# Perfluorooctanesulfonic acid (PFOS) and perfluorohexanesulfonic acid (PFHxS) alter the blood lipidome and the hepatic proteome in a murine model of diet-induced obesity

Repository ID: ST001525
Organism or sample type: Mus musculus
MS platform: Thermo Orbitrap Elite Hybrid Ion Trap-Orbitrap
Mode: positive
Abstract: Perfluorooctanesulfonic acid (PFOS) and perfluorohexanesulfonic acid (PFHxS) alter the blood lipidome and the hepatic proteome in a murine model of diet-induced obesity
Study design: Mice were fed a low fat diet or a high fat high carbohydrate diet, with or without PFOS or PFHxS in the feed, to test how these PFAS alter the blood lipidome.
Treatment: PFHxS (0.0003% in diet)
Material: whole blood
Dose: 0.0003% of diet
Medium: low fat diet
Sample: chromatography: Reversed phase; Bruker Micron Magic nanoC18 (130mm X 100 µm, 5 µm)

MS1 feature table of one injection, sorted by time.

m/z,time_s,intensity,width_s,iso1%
723.141,2775,1.3e3,85,-
656.139,2775,9.1e2,15,-
355.538,2775,8.0e2,22,-
355.402,2775,6.9e2,49,-
428.635,2775,5.6e2,24,-
706.208,2777,1.9e3,58,-
354.699,2777,9.0e2,58,-
355.567,2777,8.4e2,23,-
355.382,2777,7.1e2,26,-
354.601,2777,6.4e2,47,-
428.596,2777,5.6e2,29,-
428.528,2777,5.4e2,46,-
433.089,2780,5.7e3,141,-
355.371,2780,9.0e2,31,-
354.807,2780,7.8e2,23,-
354.704,2780,7.5e2,35,-
355.346,2780,7.2e2,15,-
519.102,2780,6.1e2,32,-
355.508,2781,1.1e3,10,-
354.629,2781,1.0e3,13,-
355.599,2781,6.7e2,24,-
354.568,2781,5.2e2,29,-
414.270,2784,2.0e3,18,-
355.429,2784,1.1e3,17,-
355.467,2784,1.0e3,78,-
355.458,2784,9.9e2,31,-
449.359,2784,7.7e2,15,-
354.650,2784,7.7e2,20,-
429.489,2784,6.3e2,41,-
721.201,2784,5.5e2,14,-
404.943,2784,5.4e2,10,-
987.209,2784,5.3e2,10,-
672.170,2786,1.2e3,57,-
393.298,2786,1.0e3,13,-
876.179,2786,7.8e2,35,-
529.156,2786,7.2e2,11,-
354.740,2786,7.0e2,76,-
361.030,2788,4.6e3,66,-
355.333,2788,1.8e3,92,-
360.066,2788,1.2e3,17,-
429.440,2788,1.0e3,23,-
355.488,2788,1.0e3,10,-
550.627,2788,5.7e2,21,-
354.709,2790,9.4e2,14,-
1044.264,2790,8.0e2,44,-
875.178,2790,7.6e2,18,-
371.358,2790,5.6e2,17,-
381.297,2792,2.4e3,17,25
368.992,2792,1.8e3,93,-
1245.273,2792,7.7e2,23,-
442.011,2792,6.4e2,15,-
759.572,2792,5.8e2,38,-
1171.253,2792,5.6e2,18,-
1338.341,2792,5.6e2,18,-
949.218,2794,4.1e3,37,-
1171.275,2794,8.9e2,19,-
1173.253,2794,8.0e2,37,-
803.178,2794,7.3e2,21,-
428.736,2794,7.2e2,41,-
788.109,2794,7.1e2,34,-
640.630,2794,6.0e2,25,-
823.532,2794,5.1e2,20,-
417.040,2797,4.4e3,40,-
354.606,2797,7.8e2,35,-
801.519,2797,6.1e2,60,-
663.453,2797,5.8e2,23,-
428.475,2797,5.7e2,39,-
354.766,2798,8.3e2,23,-
354.684,2798,7.5e2,13,-
367.992,2800,7.3e3,141,-
685.185,2801,3.2e3,15,47
950.218,2801,2.4e3,105,-
567.068,2801,7.0e2,51,-
1409.363,2801,6.7e2,32,-
1247.272,2801,6.3e2,12,-
714.109,2801,5.7e2,31,-
1003.284,2801,5.4e2,13,-
653.142,2803,1.3e4,66,-
671.171,2803,3.2e3,58,-
1193.300,2803,6.1e2,29,-
785.129,2803,5.9e2,24,-
362.024,2805,8.4e3,163,-
595.136,2807,5.9e3,23,55
363.022,2807,3.0e3,158,-
655.139,2807,2.2e3,63,-
354.677,2807,8.6e2,49,-
354.710,2807,6.7e2,18,-
384.042,2807,5.7e2,11,-
636.162,2811,8.4e2,22,-
354.746,2811,7.3e2,50,-
354.593,2811,6.0e2,39,-
355.447,2813,7.6e2,40,-
464.130,2813,7.4e2,50,-
355.452,2816,9.7e2,59,-
354.543,2816,8.8e2,21,-
355.407,2816,6.6e2,80,-
692.141,2816,6.4e2,26,-
354.549,2816,5.6e2,27,-
355.519,2819,1.3e3,11,-
713.162,2819,1.3e3,35,-
354.654,2819,9.8e2,21,-
354.621,2819,9.3e2,32,-
724.142,2819,9.1e2,133,-
355.485,2819,8.3e2,17,-
355.500,2819,7.8e2,21,-
355.619,2819,7.3e2,19,-
355.624,2819,6.7e2,19,-
355.574,2819,6.0e2,44,-
386.969,2819,5.8e2,48,-
429.475,2819,5.3e2,40,-
355.476,2822,9.7e2,27,-
354.647,2822,8.5e2,70,-
354.776,2822,7.9e2,74,-
354.734,2822,6.9e2,22,-
354.788,2822,6.2e2,43,-
429.700,2822,6.1e2,35,-
429.623,2822,6.0e2,24,-
428.526,2822,5.9e2,13,-
428.537,2822,5.7e2,24,-
355.639,2822,5.4e2,29,-
374.097,2823,3.9e3,28,-
429.639,2823,8.7e2,11,-
428.479,2823,8.2e2,23,-
355.365,2823,8.2e2,34,-
354.705,2823,8.0e2,19,-
355.440,2823,7.7e2,36,-
725.140,2823,7.3e2,38,-
355.503,2823,6.1e2,17,-
354.771,2823,6.0e2,18,-
428.704,2823,6.0e2,19,-
429.664,2823,5.7e2,15,-
449.113,2826,4.8e3,18,17
428.739,2826,9.9e2,50,-
399.038,2826,8.2e2,49,-
355.433,2826,7.9e2,24,-
354.685,2826,7.6e2,28,-
355.359,2826,7.1e2,108,-
354.749,2826,7.0e2,15,-
355.805,2826,6.2e2,32,-
429.597,2826,6.0e2,37,-
413.058,2828,9.2e3,91,23
354.807,2828,1.4e3,107,-
354.700,2828,1.1e3,72,-
355.555,2828,1.0e3,38,-
429.737,2828,9.7e2,10,-
354.588,2828,7.4e2,33,-
429.568,2828,6.8e2,15,-
429.613,2828,6.2e2,12,-
428.452,2828,5.9e2,31,-
354.631,2828,5.6e2,25,-
429.528,2828,5.4e2,21,-
429.723,2828,5.1e2,28,-
434.086,2830,2.7e3,27,36
355.460,2830,9.8e2,19,-
355.548,2830,8.7e2,35,-
355.401,2830,8.3e2,28,-
429.607,2830,7.6e2,18,-
429.556,2830,7.5e2,15,-
428.569,2830,6.9e2,24,-
429.706,2830,6.9e2,18,-
354.609,2832,9.9e2,62,-
449.120,2832,8.1e2,46,-
354.597,2832,7.1e2,19,-
375.102,2832,6.4e2,32,-
654.142,2834,4.8e3,19,-
354.573,2834,5.4e2,20,-
429.744,2834,5.2e2,15,-
355.377,2836,7.0e2,65,-
354.818,2836,6.7e2,24,-
354.626,2842,9.2e2,47,-
385.960,2842,6.3e2,21,-
369.086,2847,1.0e4,33,19
371.065,2847,2.3e3,22,-
970.244,2847,1.6e3,76,-
1054.295,2847,1.5e3,39,-
354.616,2847,9.5e2,47,-
355.327,2847,7.8e2,21,-
355.525,2847,7.6e2,72,-
355.425,2847,6.6e2,56,-
355.415,2847,6.3e2,34,-
998.287,2851,8.0e3,83,85
782.568,2851,5.5e3,97,50
832.239,2851,4.6e3,45,77
420.992,2851,2.5e3,112,-
445.084,2851,1.8e3,42,-
909.256,2851,1.6e3,93,63
931.202,2851,1.2e3,50,-
837.195,2851,1.2e3,37,58
1151.322,2851,1.2e3,99,-
497.148,2851,1.1e3,17,-
988.212,2851,1.1e3,46,75
640.071,2851,1.0e3,81,-
1056.296,2851,1.0e3,110,-
403.018,2851,9.3e2,48,-
983.256,2851,8.8e2,90,98
355.351,2851,8.5e2,102,-
1003.284,2851,8.3e2,38,-
815.635,2851,8.1e2,70,-
385.347,2851,7.7e2,46,-
737.178,2851,6.8e2,37,-
843.169,2851,5.6e2,19,-
787.603,2856,7.0e3,87,-
767.134,2856,3.9e3,31,-
857.205,2856,3.2e3,34,46
392.293,2856,2.2e3,108,-
769.132,2856,2.0e3,31,-
677.175,2856,2.0e3,34,50
633.149,2856,1.7e3,34,45
430.389,2856,1.5e3,87,-
721.201,2856,1.5e3,33,-
551.502,2856,1.5e3,108,-
523.471,2856,1.4e3,50,-
541.174,2856,1.3e3,35,-
911.213,2856,1.2e3,54,80
812.616,2856,1.2e3,91,-
987.211,2856,1.1e3,58,-
607.565,2856,9.7e2,108,-
580.537,2856,9.4e2,37,-
495.265,2856,9.3e2,43,-
360.362,2856,9.3e2,37,-
355.339,2856,9.1e2,112,-
622.113,2856,8.9e2,26,-
443.068,2856,8.7e2,34,-
355.489,2856,7.7e2,54,-
582.102,2856,7.2e2,62,-
752.195,2856,7.0e2,18,-
772.078,2856,6.9e2,35,-
559.131,2856,6.4e2,26,-
1151.280,2860,1.3e4,97,99
557.151,2860,1.2e4,31,40
543.135,2860,5.7e3,39,38
401.021,2860,3.6e3,61,-
587.161,2860,2.1e3,37,43
784.585,2860,1.6e3,89,49
610.985,2860,1.2e3,125,-
603.534,2860,9.4e2,54,-
355.480,2860,8.6e2,52,-
827.191,2860,8.4e2,33,-
714.090,2860,8.4e2,66,-
631.188,2860,7.9e2,28,-
577.089,2860,7.6e2,64,-
355.389,2860,7.1e2,62,-
354.720,2860,5.8e2,45,-
1147.325,2865,7.5e3,99,91
800.182,2865,5.5e3,76,-
1225.299,2865,5.5e3,97,111
1222.343,2865,3.4e3,92,76
1098.259,2865,2.5e3,79,46
861.181,2865,1.5e3,62,-
835.238,2865,1.3e3,39,-
1081.237,2865,1.2e3,43,-
949.197,2865,1.2e3,130,-
1300.318,2865,1.0e3,89,-
463.948,2865,1.0e3,68,-
641.634,2865,9.6e2,51,-
841.172,2865,9.5e2,34,-
982.256,2865,9.5e2,88,-
610.183,2865,8.9e2,68,-
757.026,2865,8.2e2,58,-
786.183,2865,7.5e2,31,-
441.297,2865,7.3e2,31,-
932.203,2865,7.2e2,33,-
473.023,2865,6.7e2,43,-
493.014,2865,6.6e2,69,-
1302.316,2865,6.6e2,33,-
947.219,2869,9.8e3,78,-
949.218,2869,7.1e3,76,59
799.181,2869,6.3e3,93,-
876.198,2869,3.7e3,104,-
1119.282,2869,1.5e3,84,-
523.114,2869,1.2e3,106,-
595.155,2869,1.1e3,112,-
354.347,2869,1.1e3,42,-
1296.362,2869,7.3e2,47,-
566.053,2869,6.9e2,32,-
419.995,2873,3.7e3,112,-
725.553,2873,1.2e3,101,-
385.117,2873,1.2e3,21,-
427.074,2873,1.0e3,121,-
552.506,2873,8.0e2,54,-
1098.234,2875,1.0e3,71,-
1024.216,2875,8.7e2,62,-
444.104,2875,7.0e2,61,-
861.128,2875,6.7e2,47,-
1259.325,2877,1.1e4,81,119
873.200,2877,1.1e4,99,81
639.628,2877,9.6e3,84,46
948.220,2877,8.6e3,78,-
593.156,2877,4.1e3,106,47
1221.344,2877,3.8e3,97,-
969.245,2877,3.7e3,71,-
801.180,2877,3.3e3,78,50
1333.344,2877,2.7e3,58,132
448.099,2877,1.7e3,89,-
506.086,2877,1.6e3,121,-
1169.275,2877,1.6e3,91,107
669.155,2877,1.5e3,48,-
508.101,2877,1.4e3,62,-
1172.254,2877,1.3e3,115,108
1301.318,2877,1.2e3,58,-
950.198,2877,1.2e3,24,65
785.130,2877,1.1e3,117,-
549.058,2877,1.1e3,105,-
744.589,2877,1.1e3,77,-
1025.214,2877,1.0e3,69,65
1410.361,2877,9.7e2,20,-
788.109,2877,9.6e2,59,73
1248.272,2877,9.4e2,28,-
1171.253,2877,8.9e2,70,-
1299.317,2877,7.5e2,47,-
730.574,2877,7.1e2,42,-
623.077,2877,6.5e2,29,-
1146.325,2881,6.8e3,97,-
727.142,2881,5.6e3,104,68
758.568,2881,4.7e3,89,47
1096.257,2881,4.7e3,79,85
1095.256,2881,4.1e3,95,-
1220.343,2881,2.9e3,99,-
697.059,2881,2.8e3,91,-
734.568,2881,2.8e3,81,-
877.197,2881,1.8e3,83,38
753.612,2881,1.5e3,93,-
565.053,2881,1.5e3,107,-
808.584,2881,1.3e3,87,-
713.108,2881,1.3e3,106,-
1099.233,2881,1.2e3,91,67
595.584,2881,1.2e3,14,-
718.573,2881,1.1e3,101,-
771.077,2881,1.1e3,104,-
604.602,2881,8.3e2,28,-
655.102,2881,6.8e2,38,-
671.153,2881,6.1e2,14,-
837.217,2881,6.1e2,30,-
788.616,2884,7.6e3,98,-
570.546,2884,1.2e3,110,-
814.631,2884,1.1e3,98,-
790.621,2884,1.1e3,116,-
813.619,2884,8.6e2,58,-
1245.273,2884,8.3e2,57,115
641.069,2884,8.0e2,20,-
449.096,2889,1.4e3,80,-
786.130,2889,7.4e2,49,-
354.642,2889,6.8e2,66,-
731.138,2889,5.8e2,23,-
855.227,2889,5.4e2,19,-
852.229,2893,2.6e3,48,64
359.297,2893,1.8e3,35,-
735.572,2893,1.2e3,98,-
354.681,2893,7.6e2,17,-
442.011,2893,6.1e2,29,-
857.185,2896,1.2e4,65,73
529.352,2896,9.9e2,102,-
705.500,2896,8.5e2,55,-
580.537,2896,6.8e2,30,-
365.320,2898,6.3e3,35,27
404.961,2898,4.9e3,62,-
579.551,2898,1.3e3,69,-
463.948,2898,1.1e3,61,-
683.959,2898,9.4e2,51,-
762.179,2898,6.5e2,19,-
368.425,2900,9.0e2,43,-
369.049,2900,8.1e2,30,-
373.044,2900,6.9e2,11,-
385.960,2900,6.1e2,11,-
421.992,2904,7.4e2,65,-
423.324,2904,7.3e2,23,-
581.567,2908,1.2e3,28,-
354.592,2908,1.1e3,27,-
577.518,2908,1.0e3,113,-
988.212,2908,9.2e2,43,-
355.405,2908,8.1e2,23,-
1299.318,2908,7.4e2,22,-
601.177,2912,5.5e3,37,39
933.221,2912,2.5e3,54,40
632.633,2912,1.4e3,84,-
397.383,2912,1.2e3,67,-
547.555,2912,1.1e3,51,-
354.694,2912,1.0e3,23,-
385.347,2912,1.0e3,19,-
473.023,2912,9.5e2,56,-
364.261,2912,9.5e2,51,-
634.151,2912,8.8e2,26,119
559.131,2912,7.4e2,28,-
726.557,2912,5.4e2,51,-
367.336,2916,1.0e4,38,25
931.222,2916,9.5e3,50,-
895.226,2916,1.9e3,101,-
441.297,2916,1.9e3,33,-
354.662,2916,1.3e3,51,-
405.961,2916,1.2e3,62,-
355.453,2916,1.2e3,62,-
816.037,2916,1.1e3,79,-
693.152,2916,1.1e3,54,-
355.482,2916,1.0e3,78,-
684.007,2916,9.7e2,110,-
355.448,2916,9.6e2,49,-
354.785,2916,8.7e2,53,-
603.534,2916,7.6e2,16,-
368.389,2916,7.4e2,26,-
924.268,2919,4.9e3,105,83
